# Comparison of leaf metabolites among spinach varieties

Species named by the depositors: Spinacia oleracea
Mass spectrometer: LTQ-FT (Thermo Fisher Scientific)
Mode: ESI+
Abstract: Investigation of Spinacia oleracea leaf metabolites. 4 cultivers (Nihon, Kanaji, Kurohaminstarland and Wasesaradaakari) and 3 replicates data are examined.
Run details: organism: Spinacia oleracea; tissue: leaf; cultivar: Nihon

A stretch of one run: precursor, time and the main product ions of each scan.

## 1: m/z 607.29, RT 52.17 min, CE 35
363.27 4.08 | 395.25 42.38 | 396.35 3.90 | 547.29 100.00 | 548.24 13.45
575.25 7.41 | 579.28 3.84

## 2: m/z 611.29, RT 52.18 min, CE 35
195.24 15.98 | 367.28 12.03 | 397.26 42.58 | 398.26 62.50 | 399.24 73.14
438.17 14.75 | 448.36 29.88 | 449.22 78.37 | 450.17 100.00 | 579.37 40.23

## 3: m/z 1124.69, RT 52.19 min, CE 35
995.11 2.23 | 995.73 6.86 | 1038.65 3.72 | 1062.75 2.65 | 1065.98 15.91
1066.63 100.00 | 1096.65 5.36 | 1106.63 29.30

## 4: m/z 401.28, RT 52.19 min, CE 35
145.23 58.30 | 173.27 30.88 | 187.32 100.00 | 197.27 26.76 | 209.35 33.03
221.14 24.24 | 278.21 25.42 | 343.26 38.45 | 383.30 35.25 | 392.25 44.14

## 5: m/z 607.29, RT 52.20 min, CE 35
363.20 3.96 | 395.19 50.34 | 396.27 3.39 | 547.24 100.00 | 548.26 15.37
575.23 7.18 | 579.20 4.77

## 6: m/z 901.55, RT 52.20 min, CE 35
563.25 25.51 | 591.25 80.03 | 603.17 12.56 | 605.14 52.73 | 622.22 20.20
623.32 100.00 | 761.74 13.70 | 855.63 11.96 | 873.59 36.40 | 883.31 33.28

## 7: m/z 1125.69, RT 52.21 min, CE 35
865.47 2.03 | 996.63 5.77 | 1039.57 4.35 | 1066.05 2.24 | 1067.52 100.00
1097.68 2.82 | 1107.63 24.62

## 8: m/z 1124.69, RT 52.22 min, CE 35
864.51 2.48 | 995.05 2.31 | 995.67 5.07 | 1038.67 3.54 | 1066.53 100.00
1096.76 3.10 | 1106.66 22.52

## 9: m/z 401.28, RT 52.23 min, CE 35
145.15 49.61 | 187.21 100.00 | 209.23 34.06 | 275.17 28.54 | 278.44 34.47
331.18 38.87 | 332.23 48.05 | 343.37 37.96 | 383.41 34.64 | 392.28 55.62

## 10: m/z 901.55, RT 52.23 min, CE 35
533.60 6.65 | 549.19 8.79 | 554.12 18.96 | 591.37 76.56 | 605.22 35.60
622.44 21.92 | 623.22 100.00 | 855.55 7.43 | 873.44 38.45 | 883.34 30.13

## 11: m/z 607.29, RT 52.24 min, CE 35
363.24 3.89 | 395.27 49.78 | 396.28 2.44 | 547.28 100.00 | 548.31 10.94
575.27 6.84 | 579.27 5.09

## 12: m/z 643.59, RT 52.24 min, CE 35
412.92 7.75 | 413.67 7.17 | 430.00 11.34 | 431.37 25.98 | 478.31 37.82
583.32 12.76 | 598.20 6.85 | 611.11 13.29 | 612.16 10.66 | 625.25 100.00

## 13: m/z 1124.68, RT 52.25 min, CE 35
864.39 2.20 | 995.59 7.43 | 1038.62 4.47 | 1065.93 11.44 | 1066.61 100.00
1096.57 3.28 | 1106.61 27.69

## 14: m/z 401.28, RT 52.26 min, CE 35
145.28 55.91 | 187.19 100.00 | 209.28 37.01 | 221.19 31.42 | 261.02 40.84
307.16 35.69 | 331.27 41.41 | 332.29 40.94 | 343.18 49.22 | 383.27 36.52

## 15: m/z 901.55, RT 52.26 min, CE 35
563.22 12.52 | 590.83 9.95 | 591.47 39.31 | 605.39 100.00 | 623.30 84.52
745.46 6.58 | 809.96 9.75 | 811.96 5.45 | 873.46 23.16 | 883.23 28.49

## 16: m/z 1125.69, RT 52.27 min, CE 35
995.50 2.33 | 996.62 8.00 | 1039.59 4.43 | 1066.83 16.37 | 1067.66 100.00
1097.62 6.03 | 1107.58 30.86

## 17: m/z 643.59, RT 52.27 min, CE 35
399.38 9.77 | 429.25 11.85 | 431.26 33.40 | 478.18 13.46 | 479.24 10.19
583.17 12.10 | 611.09 14.92 | 612.18 9.26 | 625.34 100.00 | 626.47 19.47

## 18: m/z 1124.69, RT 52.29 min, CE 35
864.50 2.30 | 994.75 3.75 | 995.62 7.36 | 1038.56 4.30 | 1065.75 52.93
1066.62 100.00 | 1096.70 3.90 | 1105.71 10.56 | 1106.67 28.22

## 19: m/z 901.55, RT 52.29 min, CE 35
475.25 9.32 | 563.45 11.84 | 591.20 15.60 | 605.13 41.38 | 622.11 34.57
623.36 100.00 | 649.36 8.17 | 854.46 6.59 | 855.45 11.48 | 873.61 20.80

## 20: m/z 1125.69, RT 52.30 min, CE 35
865.52 2.47 | 995.60 2.65 | 996.64 8.53 | 1039.68 4.32 | 1065.83 2.31
1067.02 35.84 | 1067.65 100.00 | 1097.72 4.56 | 1107.04 4.72 | 1107.64 30.59

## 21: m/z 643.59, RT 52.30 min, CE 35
337.29 13.24 | 399.74 12.40 | 413.22 21.04 | 429.18 13.00 | 431.19 37.79
432.22 10.26 | 478.21 25.63 | 595.93 8.41 | 625.22 100.00 | 626.46 15.34

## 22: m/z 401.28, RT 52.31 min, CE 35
145.20 44.09 | 187.31 41.70 | 209.12 29.25 | 221.37 30.40 | 287.19 33.47
317.32 27.37 | 331.21 30.79 | 343.26 31.49 | 383.30 32.98 | 392.41 100.00

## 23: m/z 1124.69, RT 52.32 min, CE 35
864.45 2.20 | 995.62 5.85 | 1038.65 2.62 | 1066.50 100.00 | 1096.69 3.18
1106.60 23.80

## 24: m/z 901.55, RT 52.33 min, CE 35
563.20 18.96 | 591.32 57.23 | 603.20 4.65 | 605.12 24.12 | 623.20 100.00
651.37 5.22 | 830.39 5.63 | 873.50 29.81 | 883.60 9.12 | 884.27 4.76

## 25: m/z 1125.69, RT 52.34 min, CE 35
996.61 5.91 | 1039.62 3.21 | 1066.02 2.65 | 1067.55 100.00 | 1097.56 3.76
1107.59 25.32

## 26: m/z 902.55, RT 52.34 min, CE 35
520.27 27.03 | 553.52 28.69 | 606.25 18.66 | 622.90 33.67 | 623.77 100.00
624.41 65.67 | 765.55 23.67 | 821.13 21.72 | 870.41 16.86 | 884.55 54.93

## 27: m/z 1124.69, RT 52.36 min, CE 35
864.49 2.28 | 899.55 2.40 | 995.71 9.12 | 1038.52 5.17 | 1065.89 11.59
1066.61 100.00 | 1067.50 3.10 | 1096.56 5.34 | 1106.60 28.74

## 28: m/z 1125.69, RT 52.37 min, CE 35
865.48 2.09 | 996.66 6.51 | 1039.60 3.77 | 1066.01 2.70 | 1066.82 13.26
1067.61 100.00 | 1097.59 3.43 | 1107.62 26.10

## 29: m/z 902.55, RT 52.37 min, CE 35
492.28 9.57 | 536.98 17.82 | 564.58 13.06 | 591.16 27.47 | 592.23 62.79
605.38 13.65 | 606.24 20.51 | 623.31 14.11 | 624.43 100.00 | 874.69 53.71

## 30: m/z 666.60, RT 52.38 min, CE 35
325.33 17.46 | 394.89 23.00 | 413.79 22.14 | 499.91 60.89 | 501.01 100.00
501.84 38.04 | 540.83 39.36 | 648.18 35.67 | 657.09 37.01 | 657.84 17.33

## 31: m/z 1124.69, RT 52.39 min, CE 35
995.54 6.54 | 1038.58 3.27 | 1066.51 100.00 | 1096.62 3.32 | 1106.58 21.24

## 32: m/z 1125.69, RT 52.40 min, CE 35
865.42 2.06 | 996.57 6.77 | 1039.70 3.45 | 1066.50 15.12 | 1067.57 100.00
1097.71 3.48 | 1107.60 26.73

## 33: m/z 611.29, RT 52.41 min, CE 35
195.09 17.36 | 367.25 12.02 | 397.20 28.25 | 398.22 65.53 | 399.21 64.79
438.19 10.99 | 448.23 25.73 | 449.16 84.72 | 450.16 100.00 | 579.34 39.58

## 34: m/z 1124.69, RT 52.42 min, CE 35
864.52 2.49 | 995.57 7.52 | 1038.64 4.39 | 1062.63 2.32 | 1065.94 16.70
1066.66 100.00 | 1096.71 3.63 | 1106.59 31.30

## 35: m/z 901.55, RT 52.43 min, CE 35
553.68 10.15 | 563.22 20.30 | 591.21 34.81 | 605.32 18.74 | 622.23 10.83
623.28 100.00 | 681.77 5.59 | 857.62 7.50 | 873.41 34.33 | 883.11 5.67

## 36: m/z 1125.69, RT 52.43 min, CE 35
865.49 2.15 | 996.61 7.23 | 1039.60 4.11 | 1065.91 2.82 | 1066.87 27.34
1067.64 100.00 | 1097.58 4.17 | 1107.05 5.54 | 1107.67 24.88

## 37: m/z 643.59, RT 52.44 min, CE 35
290.41 8.49 | 365.18 12.49 | 431.27 44.34 | 432.23 12.46 | 478.13 22.23
583.17 12.38 | 607.09 11.76 | 611.33 30.42 | 625.27 100.00 | 626.35 20.09

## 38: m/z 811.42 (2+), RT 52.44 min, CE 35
666.17 11.43 | 680.24 50.83 | 680.97 14.11 | 723.11 9.61 | 736.80 100.00
737.51 20.46 | 788.48 15.12 | 793.61 8.93 | 1164.55 8.61 | 1165.55 17.22

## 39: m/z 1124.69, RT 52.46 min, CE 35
995.61 6.91 | 1038.60 3.64 | 1066.53 100.00 | 1096.68 2.38 | 1105.89 2.15
1106.61 22.94

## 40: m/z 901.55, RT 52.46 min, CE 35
491.14 11.83 | 530.06 13.98 | 563.22 31.10 | 591.26 100.00 | 604.97 57.08
622.34 27.37 | 623.18 98.97 | 623.81 13.59 | 873.61 18.19 | 883.00 53.76

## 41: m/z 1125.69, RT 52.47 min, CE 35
995.82 2.72 | 996.62 6.17 | 1039.58 4.21 | 1066.12 6.60 | 1066.93 28.98
1067.69 100.00 | 1097.62 4.33 | 1106.92 4.32 | 1107.65 26.86

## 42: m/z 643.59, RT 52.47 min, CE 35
339.04 11.07 | 431.25 35.08 | 432.42 15.82 | 457.43 11.55 | 478.11 38.43
607.49 11.80 | 611.35 16.04 | 612.32 11.96 | 625.27 100.00 | 626.32 15.99

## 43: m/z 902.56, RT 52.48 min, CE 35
528.48 22.00 | 591.09 33.23 | 592.35 63.38 | 605.17 36.96 | 606.39 78.61
623.27 67.77 | 624.24 100.00 | 817.58 36.45 | 874.45 95.36 | 884.30 95.36

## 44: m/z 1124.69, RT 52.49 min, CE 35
864.59 2.31 | 994.52 3.23 | 995.59 7.93 | 1038.67 4.49 | 1065.79 46.56
1066.62 100.00 | 1096.63 3.75 | 1105.76 9.20 | 1106.66 28.42

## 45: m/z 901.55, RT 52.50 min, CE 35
519.41 3.53 | 563.24 9.48 | 573.00 5.50 | 579.30 10.37 | 591.37 32.91
605.36 25.90 | 622.36 14.71 | 623.32 100.00 | 740.11 5.14 | 883.59 13.26

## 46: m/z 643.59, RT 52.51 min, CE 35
337.42 19.19 | 431.13 55.91 | 432.05 32.50 | 478.30 41.48 | 599.11 15.82
610.47 14.10 | 611.32 26.73 | 612.29 14.40 | 625.35 100.00 | 626.35 17.22

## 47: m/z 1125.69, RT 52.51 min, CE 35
995.92 2.02 | 996.59 6.30 | 1039.61 3.58 | 1066.72 15.34 | 1067.63 100.00
1097.67 4.35 | 1107.59 30.69

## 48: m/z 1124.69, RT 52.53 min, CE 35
864.44 2.17 | 995.51 5.83 | 1038.55 3.87 | 1066.57 100.00 | 1096.57 4.43
1106.61 22.77

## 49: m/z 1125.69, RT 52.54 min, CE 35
996.69 6.83 | 1039.59 4.24 | 1066.83 26.88 | 1067.66 100.00 | 1097.71 3.22
1106.90 4.43 | 1107.61 29.35

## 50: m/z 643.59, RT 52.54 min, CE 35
333.32 13.33 | 430.54 38.45 | 431.35 29.37 | 512.17 12.29 | 520.14 13.12
538.91 12.13 | 583.29 20.36 | 610.90 47.88 | 625.33 100.00 | 626.26 22.14

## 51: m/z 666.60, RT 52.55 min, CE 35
324.43 32.42 | 462.64 25.85 | 501.77 100.00 | 505.47 36.21 | 537.17 33.67
591.38 23.89 | 606.53 28.98 | 645.30 31.91 | 648.05 40.62 | 648.83 52.73

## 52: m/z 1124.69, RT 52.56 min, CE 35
995.56 5.22 | 1038.55 3.86 | 1066.56 100.00 | 1067.54 2.01 | 1096.58 3.58
1106.61 21.56

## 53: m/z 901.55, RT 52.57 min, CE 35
531.37 9.53 | 591.15 26.07 | 605.27 55.42 | 622.18 7.24 | 623.21 100.00
841.56 8.73 | 842.39 7.59 | 873.54 35.16 | 882.03 4.86 | 883.41 12.87

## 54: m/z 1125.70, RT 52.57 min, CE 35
995.58 3.93 | 996.64 6.68 | 1039.62 3.38 | 1065.87 4.61 | 1066.75 43.75
1067.64 100.00 | 1097.59 4.64 | 1106.80 9.33 | 1107.66 24.32

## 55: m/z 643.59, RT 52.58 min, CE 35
339.54 8.88 | 430.53 14.06 | 431.30 33.57 | 478.22 8.81 | 497.95 7.84
511.74 10.00 | 520.36 8.23 | 583.36 10.57 | 611.00 8.70 | 625.37 100.00

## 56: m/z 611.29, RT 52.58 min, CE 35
195.19 11.27 | 196.14 10.62 | 397.23 39.72 | 398.19 63.48 | 399.28 74.90
438.21 13.09 | 448.23 28.74 | 449.26 76.51 | 450.19 100.00 | 579.24 39.65

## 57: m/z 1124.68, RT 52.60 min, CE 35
864.51 2.31 | 995.65 7.18 | 1038.48 5.18 | 1062.64 2.28 | 1065.86 22.38
1066.64 100.00 | 1096.57 4.56 | 1105.65 2.52 | 1106.60 28.30

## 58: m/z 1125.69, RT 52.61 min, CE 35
865.50 2.10 | 995.80 3.88 | 996.59 6.00 | 1039.59 4.30 | 1066.06 3.60
1066.87 25.29 | 1067.64 100.00 | 1097.50 4.78 | 1106.98 5.73 | 1107.70 25.22

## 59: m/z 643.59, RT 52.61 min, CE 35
413.31 6.74 | 431.25 28.47 | 478.23 12.87 | 479.33 11.38 | 486.54 8.02
579.46 8.91 | 588.16 7.20 | 611.07 18.20 | 615.37 8.80 | 625.29 100.00

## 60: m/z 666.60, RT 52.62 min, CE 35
239.51 33.42 | 251.10 31.05 | 345.40 30.15 | 354.20 31.15 | 480.54 35.84
489.24 31.49 | 500.31 41.02 | 501.05 65.62 | 648.47 100.00 | 649.37 47.14

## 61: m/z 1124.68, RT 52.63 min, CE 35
864.44 2.82 | 994.81 2.22 | 995.71 6.66 | 1038.62 4.43 | 1065.87 27.61
1066.64 100.00 | 1096.69 4.50 | 1105.91 4.79 | 1106.64 24.79

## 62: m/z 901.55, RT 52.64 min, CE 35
519.35 6.45 | 591.26 67.04 | 593.20 4.40 | 605.19 41.58 | 607.75 5.61
621.78 8.08 | 623.28 100.00 | 694.42 6.33 | 873.66 7.56 | 883.62 19.03

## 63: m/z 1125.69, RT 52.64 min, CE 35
995.79 2.85 | 996.70 6.58 | 1039.61 2.98 | 1065.72 2.01 | 1066.75 16.65
1067.64 100.00 | 1097.69 3.65 | 1107.60 29.81

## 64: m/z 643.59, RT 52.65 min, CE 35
399.42 9.84 | 413.22 8.99 | 431.26 21.37 | 432.37 9.31 | 450.26 16.04
478.31 25.61 | 511.63 7.78 | 586.45 6.81 | 625.31 100.00 | 626.40 13.16

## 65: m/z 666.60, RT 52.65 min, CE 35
268.28 47.97 | 324.43 34.45 | 500.10 63.92 | 501.22 100.00 | 617.31 29.44
643.59 46.29 | 648.38 54.69 | 657.00 26.98 | 658.07 52.44 | 663.91 63.13

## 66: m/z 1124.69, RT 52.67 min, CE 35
864.59 2.00 | 995.57 6.45 | 1038.64 3.28 | 1066.53 100.00 | 1096.72 3.97
1106.65 27.12

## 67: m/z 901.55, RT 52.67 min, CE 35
491.00 16.64 | 563.39 17.79 | 591.35 78.08 | 605.13 54.88 | 622.75 39.36
623.40 100.00 | 692.99 20.08 | 769.83 15.70 | 873.45 35.79 | 883.09 30.86

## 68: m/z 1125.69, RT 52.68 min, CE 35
996.54 8.62 | 1039.55 4.69 | 1063.64 2.35 | 1066.82 12.37 | 1067.63 100.00
1097.61 4.40 | 1107.66 24.29

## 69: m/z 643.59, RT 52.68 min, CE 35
359.94 6.98 | 431.21 27.34 | 432.30 10.55 | 445.39 10.06 | 478.20 21.51
583.47 20.34 | 611.10 17.98 | 625.30 100.00 | 626.32 21.53 | 634.43 6.48

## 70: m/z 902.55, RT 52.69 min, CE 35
591.52 57.18 | 592.32 33.03 | 606.30 77.10 | 623.23 60.21 | 624.20 87.99
840.87 23.13 | 853.42 14.44 | 856.63 13.01 | 874.63 100.00 | 884.31 29.32

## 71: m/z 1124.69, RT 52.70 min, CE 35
864.48 2.58 | 995.57 7.26 | 1038.57 4.42 | 1065.98 14.79 | 1066.65 100.00
1096.74 3.63 | 1106.58 26.46

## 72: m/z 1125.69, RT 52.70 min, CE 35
995.78 2.92 | 996.59 5.51 | 1039.57 4.29 | 1066.75 18.96 | 1067.64 100.00
1097.69 4.47 | 1106.81 2.93 | 1107.64 27.25

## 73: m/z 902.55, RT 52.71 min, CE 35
366.06 30.13 | 427.01 21.18 | 605.42 72.66 | 606.28 100.00 | 623.22 88.04
624.37 40.06 | 850.48 36.60 | 870.46 15.11 | 874.65 94.63 | 884.09 64.01

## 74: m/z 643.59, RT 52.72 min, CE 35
191.42 7.29 | 339.35 13.40 | 413.25 8.25 | 430.90 17.27 | 511.83 13.92
519.99 8.22 | 583.08 18.71 | 611.21 13.11 | 625.26 100.00 | 626.10 8.30

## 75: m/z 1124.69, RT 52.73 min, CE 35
995.63 8.26 | 1038.57 4.12 | 1062.66 2.02 | 1065.99 21.70 | 1066.63 100.00
1096.67 4.93 | 1106.63 30.22

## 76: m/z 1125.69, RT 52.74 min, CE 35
995.58 2.67 | 996.58 7.50 | 1039.65 4.26 | 1065.95 4.14 | 1066.77 34.79
1067.63 100.00 | 1097.60 4.06 | 1106.82 6.93 | 1107.69 28.81

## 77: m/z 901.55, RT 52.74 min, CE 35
563.98 7.48 | 573.14 7.64 | 591.16 31.42 | 599.32 9.99 | 605.09 55.91
622.17 6.65 | 623.29 100.00 | 855.55 7.73 | 873.50 31.57 | 883.51 19.69

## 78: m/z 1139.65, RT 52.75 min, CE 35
1010.70 3.98 | 1053.64 2.93 | 1081.59 100.00 | 1111.67 3.50 | 1121.58 39.21

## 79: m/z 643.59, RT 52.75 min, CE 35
431.24 25.98 | 432.17 22.63 | 436.39 8.64 | 478.12 27.10 | 511.10 7.29
539.62 7.59 | 610.78 9.00 | 611.52 18.82 | 625.26 100.00 | 626.30 8.18

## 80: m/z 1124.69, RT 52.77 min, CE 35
864.56 2.35 | 995.63 8.67 | 1038.61 5.26 | 1062.68 2.97 | 1066.03 35.50
1066.66 100.00 | 1096.63 5.18 | 1106.54 33.81

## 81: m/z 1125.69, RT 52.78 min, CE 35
865.43 2.10 | 950.64 2.09 | 996.67 6.40 | 1039.46 4.41 | 1063.68 2.06
1065.79 2.55 | 1066.75 16.75 | 1067.63 100.00 | 1097.63 3.72 | 1107.59 30.59

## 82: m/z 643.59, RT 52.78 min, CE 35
413.36 10.19 | 429.89 15.01 | 431.16 63.13 | 450.28 9.79 | 478.24 22.89
520.36 22.16 | 583.31 16.49 | 605.45 9.27 | 625.34 100.00 | 626.58 26.20

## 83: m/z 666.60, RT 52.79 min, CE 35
373.65 68.12 | 374.32 67.82 | 397.47 75.83 | 501.39 96.14 | 520.34 71.68
589.23 80.91 | 609.30 72.66 | 616.96 100.00 | 648.30 95.85 | 649.22 98.93

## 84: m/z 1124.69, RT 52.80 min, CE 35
995.66 5.63 | 1038.56 3.62 | 1066.55 100.00 | 1067.64 2.33 | 1096.76 3.40
1106.65 24.60

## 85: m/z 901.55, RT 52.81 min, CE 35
533.35 7.37 | 563.27 22.74 | 591.13 21.81 | 605.26 52.20 | 611.44 6.28
623.24 100.00 | 713.28 10.48 | 873.66 22.88 | 882.64 12.01 | 883.45 7.50

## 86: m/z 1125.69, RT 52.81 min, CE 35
995.50 2.13 | 996.62 7.31 | 1039.62 4.57 | 1065.94 2.65 | 1066.81 16.38
1067.60 100.00 | 1097.56 3.63 | 1107.55 30.25

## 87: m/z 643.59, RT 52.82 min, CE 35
413.19 22.60 | 431.30 50.15 | 450.10 8.78 | 478.43 28.30 | 520.23 9.66
582.98 8.73 | 584.04 10.57 | 611.25 22.94 | 625.26 100.00 | 626.15 35.74

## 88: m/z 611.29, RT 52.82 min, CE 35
366.24 10.41 | 367.18 11.24 | 397.23 25.88 | 398.26 52.39 | 399.26 63.18
438.18 11.21 | 448.23 20.98 | 449.17 59.81 | 450.20 100.00 | 579.33 38.79

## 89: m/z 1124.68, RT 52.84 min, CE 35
995.66 9.05 | 1038.48 4.78 | 1065.78 15.33 | 1066.61 100.00 | 1096.62 3.96
1106.02 5.02 | 1106.71 24.11

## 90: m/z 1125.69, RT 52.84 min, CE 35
995.60 3.01 | 996.58 6.67 | 1039.63 4.64 | 1065.96 4.59 | 1066.79 37.33
1067.66 100.00 | 1097.62 4.00 | 1107.06 12.05 | 1107.72 22.53

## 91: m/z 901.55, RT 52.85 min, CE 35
591.31 41.58 | 605.24 11.55 | 622.17 31.45 | 623.24 100.00 | 767.25 6.62
787.50 6.96 | 855.21 12.30 | 871.38 6.05 | 873.51 13.54 | 883.57 26.22

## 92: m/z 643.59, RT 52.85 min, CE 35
322.51 6.61 | 399.10 9.28 | 431.15 36.18 | 449.80 10.59 | 478.29 17.52
520.44 8.06 | 611.22 27.49 | 620.85 7.15 | 625.35 100.00 | 626.34 18.79

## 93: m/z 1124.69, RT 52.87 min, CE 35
864.47 2.14 | 995.62 7.34 | 1038.64 3.62 | 1065.67 12.79 | 1066.56 100.00
1067.58 2.09 | 1096.55 4.59 | 1106.58 27.59

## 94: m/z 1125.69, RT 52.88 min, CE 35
865.61 2.46 | 995.54 2.75 | 996.58 8.62 | 1039.46 5.87 | 1067.04 39.94
1067.66 100.00 | 1097.52 5.87 | 1107.05 3.03 | 1107.66 31.96

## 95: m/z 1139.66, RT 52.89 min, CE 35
1010.63 3.76 | 1053.54 2.47 | 1081.55 100.00 | 1082.50 2.06 | 1111.54 2.46
1121.54 42.77

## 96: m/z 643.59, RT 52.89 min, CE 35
260.21 11.63 | 431.17 72.12 | 450.46 12.43 | 478.16 43.38 | 511.86 24.27
583.19 22.16 | 584.98 16.20 | 611.10 37.33 | 625.23 100.00 | 626.29 36.79

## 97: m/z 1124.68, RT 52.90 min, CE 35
864.57 2.19 | 995.43 8.83 | 1038.62 3.56 | 1065.87 16.33 | 1066.66 100.00
1096.64 3.43 | 1106.59 25.71

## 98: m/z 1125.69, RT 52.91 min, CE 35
865.57 2.64 | 995.68 2.22 | 996.58 6.21 | 1039.56 4.26 | 1066.90 20.34
1067.64 100.00 | 1097.57 4.30 | 1107.62 27.73

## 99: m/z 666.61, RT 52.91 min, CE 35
396.05 49.88 | 450.24 70.61 | 455.47 57.86 | 483.12 60.35 | 501.64 99.22
521.11 69.48 | 608.23 54.20 | 633.42 100.00 | 649.41 54.35 | 657.22 70.12

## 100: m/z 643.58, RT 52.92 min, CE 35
381.17 12.06 | 430.64 19.87 | 431.32 17.25 | 432.29 14.48 | 478.39 18.57
520.06 13.23 | 607.99 12.71 | 611.24 12.37 | 625.25 100.00 | 626.26 25.07
